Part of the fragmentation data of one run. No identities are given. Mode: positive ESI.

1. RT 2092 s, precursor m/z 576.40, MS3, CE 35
mz,int
337.18,34
463.40,79
497.80,96
511.01,118
519.85,42
525.84,135
554.29,80
559.13,50
562.19,84
567.58,999

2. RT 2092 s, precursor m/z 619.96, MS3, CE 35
mz,int
420.97,76
488.47,106
496.88,193
502.92,79
510.74,260
511.59,155
513.36,159
558.55,76
567.51,999
611.67,134

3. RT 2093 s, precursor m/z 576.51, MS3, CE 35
mz,int
471.19,72
510.61,78
511.35,72
519.81,115
526.04,98
553.68,73
559.17,94
562.54,162
567.56,999
568.34,188

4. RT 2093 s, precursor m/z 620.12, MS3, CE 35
mz,int
397.74,158
454.90,285
496.73,94
507.13,450
510.88,234
553.62,174
555.23,160
563.50,212
567.55,999
611.15,262

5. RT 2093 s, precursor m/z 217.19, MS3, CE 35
mz,int
70.03,307
101.85,417
148.10,101
172.16,999
181.01,148
199.85,382

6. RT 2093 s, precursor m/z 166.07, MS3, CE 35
mz,int
120.14,999

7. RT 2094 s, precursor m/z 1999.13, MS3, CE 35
mz,int
1850.24,141
1875.33,374
1877.41,999
1881.15,146
1941.01,346
1954.58,403
1971.90,820
1982.73,919
1985.90,636
1990.72,519

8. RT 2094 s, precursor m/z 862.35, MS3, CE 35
mz,int
337.32,227
438.58,192
462.22,197
683.51,370
748.44,315
768.58,191
769.51,190
788.21,426
805.69,999
841.40,527

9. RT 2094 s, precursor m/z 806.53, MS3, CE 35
mz,int
647.89,408
667.05,191
689.10,502
697.38,247
700.53,239
706.88,300
751.84,586
779.93,183
788.80,999
797.58,226

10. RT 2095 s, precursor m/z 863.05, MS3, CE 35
mz,int
639.84,321
719.90,452
725.66,353
754.29,999
804.73,372
813.84,812
836.09,427
839.73,484
845.63,579
849.22,400

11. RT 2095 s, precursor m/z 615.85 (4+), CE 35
mz,int
555.03,173
576.44,100
583.40,999
600.50,80
701.71,74
739.82,605
777.59,465
1859.96,69
1947.61,77
1986.68,98

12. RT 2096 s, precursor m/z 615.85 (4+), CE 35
mz,int
555.16,187
576.36,86
583.45,999
600.41,107
701.88,72
739.43,74
740.07,487
777.59,511
1905.29,127
1978.74,62

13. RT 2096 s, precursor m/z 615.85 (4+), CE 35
mz,int
555.05,255
576.19,98
583.32,999
600.36,189
701.59,89
739.66,753
777.51,446
1969.67,105
1978.00,245
1978.97,87

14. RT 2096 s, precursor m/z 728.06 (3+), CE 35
mz,int
716.31,306
862.06,311
862.81,459
954.63,244
955.38,575
1018.84,999
1019.66,253
1903.47,635
1917.35,334
1962.28,350

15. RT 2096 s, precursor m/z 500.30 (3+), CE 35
mz,int
298.15,82
401.33,48
439.15,332
471.58,54
535.63,66
553.18,38
592.83,60
601.62,999
649.71,38
658.18,260

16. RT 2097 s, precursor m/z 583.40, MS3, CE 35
mz,int
431.93,477
454.43,212
464.32,260
506.92,236
510.68,240
519.59,999
549.90,422
571.34,165
573.55,300
574.86,154

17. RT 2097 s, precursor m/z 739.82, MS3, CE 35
mz,int
620.86,224
647.08,270
658.83,239
696.25,396
697.20,204
700.83,193
701.95,999
724.92,318
728.15,885
730.30,205

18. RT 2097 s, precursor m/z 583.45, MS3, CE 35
mz,int
431.94,614
464.17,149
469.42,152
506.96,349
519.51,999
544.18,113
549.85,273
550.65,177
572.14,110
574.42,126

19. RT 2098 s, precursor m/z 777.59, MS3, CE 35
mz,int
715.26,257
729.82,233
734.38,341
738.78,309
739.65,300
744.63,324
759.64,245
762.85,221
765.66,999
766.35,388

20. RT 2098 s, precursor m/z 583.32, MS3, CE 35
mz,int
365.44,118
388.17,116
431.94,877
506.65,248
519.51,999
526.91,121
539.83,142
549.98,610
561.90,122
570.99,151

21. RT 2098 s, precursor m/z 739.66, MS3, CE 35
mz,int
583.46,165
634.03,143
647.01,397
658.45,283
677.50,181
690.81,180
695.98,474
701.55,681
722.19,176
727.96,999

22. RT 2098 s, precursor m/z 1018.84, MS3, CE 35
mz,int
882.65,696
888.12,195
897.15,227
947.14,337
953.52,264
954.80,206
961.61,289
992.35,338
993.48,324
1001.65,999

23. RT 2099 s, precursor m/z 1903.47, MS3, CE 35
mz,int
1705.85,238
1724.59,171
1782.41,135
1802.61,661
1857.27,177
1867.43,670
1874.90,133
1879.04,240
1895.53,807
1901.51,999

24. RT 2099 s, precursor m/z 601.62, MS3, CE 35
mz,int
196.89,50
310.16,113
398.63,129
446.91,52
486.05,43
500.10,292
503.49,153
535.51,999
592.83,307
593.57,113

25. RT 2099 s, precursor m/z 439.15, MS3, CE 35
mz,int
211.00,94
213.33,50
310.16,110
315.63,367
372.87,127
386.07,316
395.73,573
401.58,999
427.42,88
432.92,96

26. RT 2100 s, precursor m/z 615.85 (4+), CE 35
mz,int
555.01,155
576.48,118
583.35,999
600.54,147
658.73,66
701.76,60
739.82,704
777.54,449
1981.70,292
1996.91,215

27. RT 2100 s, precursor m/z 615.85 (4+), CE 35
mz,int
549.93,45
555.05,181
576.24,71
583.26,999
583.97,49
600.24,139
658.71,51
701.72,63
739.71,580
777.41,416

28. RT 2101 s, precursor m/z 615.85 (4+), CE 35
mz,int
555.09,213
576.30,100
583.44,999
600.62,121
739.65,418
740.34,205
777.68,457
1991.44,64
1993.69,373
1998.41,75

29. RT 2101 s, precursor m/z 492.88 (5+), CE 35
mz,int
412.77,103
437.67,128
465.73,87
549.97,249
555.13,229
583.37,999
739.68,144
1964.22,151
1973.57,140
1999.14,146

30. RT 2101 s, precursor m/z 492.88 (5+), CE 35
mz,int
437.48,177
465.71,101
549.94,260
555.12,234
583.36,999
739.69,173
1906.41,236
1920.02,174
1978.84,139
1983.79,175

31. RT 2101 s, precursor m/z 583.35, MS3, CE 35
mz,int
426.31,172
431.74,876
464.12,190
506.98,717
519.50,999
544.35,241
550.04,324
554.88,273
571.18,213
573.86,181

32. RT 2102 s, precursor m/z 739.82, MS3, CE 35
mz,int
562.20,341
616.91,224
647.19,539
696.19,319
701.66,522
719.21,386
721.65,483
722.52,300
727.92,999
728.54,764

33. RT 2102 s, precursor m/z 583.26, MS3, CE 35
mz,int
425.97,177
431.73,316
506.61,130
507.21,300
510.86,197
519.51,999
549.81,461
555.19,143
571.66,292
573.53,152

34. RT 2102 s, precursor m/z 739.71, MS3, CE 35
mz,int
647.07,383
647.68,190
658.65,287
682.66,190
695.80,328
700.84,226
701.72,999
704.55,283
727.75,452
728.36,547

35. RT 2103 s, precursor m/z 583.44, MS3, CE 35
mz,int
431.97,697
464.29,175
507.03,389
519.55,999
526.57,123
549.99,695
554.95,212
558.73,179
568.05,126
572.01,147

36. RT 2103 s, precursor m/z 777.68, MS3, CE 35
mz,int
696.11,300
701.44,264
706.86,306
720.87,357
733.94,738
739.87,316
744.34,240
760.55,339
762.56,386
765.56,999

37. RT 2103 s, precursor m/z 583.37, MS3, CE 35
mz,int
431.77,449
519.53,999
526.57,209
550.05,290
550.92,252
555.17,485
558.50,369
571.38,265
572.20,456
573.51,454

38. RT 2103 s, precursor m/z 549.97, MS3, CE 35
mz,int
431.89,328
437.91,282
507.92,383
517.35,315
519.59,288
525.57,359
535.07,817
537.94,999
539.25,212
540.79,323

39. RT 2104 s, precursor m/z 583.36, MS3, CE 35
mz,int
431.80,534
464.36,195
507.08,629
519.52,999
549.94,433
555.15,528
568.34,178
571.78,644
572.40,471
573.91,476

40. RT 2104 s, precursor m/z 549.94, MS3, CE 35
mz,int
365.37,84
387.86,90
437.67,100
493.40,316
519.37,152
528.59,88
530.29,243
535.18,145
538.22,999
540.62,348

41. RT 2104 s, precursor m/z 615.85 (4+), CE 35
mz,int
550.05,74
555.12,248
583.41,999
600.32,163
658.76,68
702.04,104
739.78,676
777.49,435
1964.12,152
1978.89,127

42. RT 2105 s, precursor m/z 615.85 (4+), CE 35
mz,int
555.13,218
576.31,87
583.28,999
600.31,99
658.63,79
739.69,675
777.42,398
1967.34,65
1979.76,66
1990.69,204

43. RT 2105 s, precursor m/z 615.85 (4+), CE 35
mz,int
555.11,257
576.39,86
582.73,68
583.49,999
600.39,102
739.46,163
740.07,467
777.50,479
1979.29,92
1997.82,99

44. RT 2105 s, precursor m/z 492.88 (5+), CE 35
mz,int
412.80,74
437.40,274
465.68,169
549.93,320
555.08,222
578.94,71
583.31,999
715.48,74
739.79,246
1959.08,104

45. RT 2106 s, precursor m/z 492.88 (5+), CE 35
mz,int
437.48,187
465.68,90
549.97,217
555.19,206
583.35,999
739.82,187
1943.48,203
1957.59,67
1969.28,76
1994.58,58

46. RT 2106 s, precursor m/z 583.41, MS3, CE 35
mz,int
425.97,219
431.76,927
506.87,367
519.36,806
520.11,384
540.19,294
550.01,999
571.70,234
573.56,208
574.65,271

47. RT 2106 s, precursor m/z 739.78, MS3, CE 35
mz,int
620.81,433
647.19,351
647.91,340
662.84,425
701.76,999
722.02,278
724.38,440
727.57,521
728.32,557
730.51,358

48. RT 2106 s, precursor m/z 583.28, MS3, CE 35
mz,int
425.85,130
431.84,754
506.99,741
510.89,178
519.49,999
549.93,548
550.66,141
554.52,123
555.27,142
574.70,132

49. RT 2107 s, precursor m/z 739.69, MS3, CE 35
mz,int
489.68,176
562.21,126
600.15,169
620.87,287
647.18,356
652.78,184
658.82,424
696.23,236
701.81,845
728.26,999

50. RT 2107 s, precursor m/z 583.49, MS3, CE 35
mz,int
431.85,559
432.65,126
507.17,687
519.52,999
522.43,124
549.85,601
550.90,151
555.31,232
571.92,501
573.81,276

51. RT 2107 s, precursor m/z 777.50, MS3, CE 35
mz,int
720.84,346
734.26,196
739.82,271
744.42,282
745.22,115
759.64,150
762.31,286
762.96,117
765.87,999
768.13,239

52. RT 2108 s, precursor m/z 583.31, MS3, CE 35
mz,int
431.67,479
506.85,529
510.40,320
519.43,999
549.92,538
554.87,923
555.57,255
558.44,502
572.13,315
573.55,292

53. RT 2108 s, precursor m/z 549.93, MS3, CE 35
mz,int
365.58,324
487.91,201
493.39,577
498.44,203
501.48,440
533.45,283
534.43,291
538.16,999
540.91,923
542.37,201

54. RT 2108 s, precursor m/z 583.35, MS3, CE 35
mz,int
432.03,645
519.50,999
520.42,175
549.95,431
550.67,224
555.06,817
567.59,171
571.81,529
573.63,268
574.88,364

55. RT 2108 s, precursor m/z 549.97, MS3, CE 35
mz,int
355.29,114
456.04,126
486.16,108
487.48,208
517.73,357
529.41,176
530.10,144
534.39,155
538.22,999
540.68,616

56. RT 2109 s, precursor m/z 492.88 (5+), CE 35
mz,int
437.40,255
465.77,97
550.00,361
555.08,214
583.31,999
739.80,304
1980.93,125
1988.54,120
1995.01,309
1998.07,344

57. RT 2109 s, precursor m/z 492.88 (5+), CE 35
mz,int
437.39,324
465.70,134
549.98,288
555.02,201
576.42,91
583.41,999
739.65,260
1968.02,108
1982.77,251
1985.55,89

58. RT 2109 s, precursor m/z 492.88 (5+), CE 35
mz,int
412.61,71
437.35,175
465.79,128
549.94,348
554.99,187
578.96,77
583.26,999
739.67,181
1988.46,81
1997.77,93

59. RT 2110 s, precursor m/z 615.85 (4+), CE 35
mz,int
555.12,166
576.17,53
578.99,49
582.82,82
583.46,999
600.32,77
739.89,500
777.53,403
1966.89,49
1981.04,69

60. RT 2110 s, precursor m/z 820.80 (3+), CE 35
mz,int
647.26,129
739.71,223
771.41,97
772.15,103
777.52,999
809.61,118
1104.46,91
1940.05,100
1959.72,157
1999.21,367

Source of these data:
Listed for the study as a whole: food metagenome, blank sample
Acquired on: LTQ-FT (Thermo Fisher Scientific)
Run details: food: Pork hum; organism: food metagenome
Study: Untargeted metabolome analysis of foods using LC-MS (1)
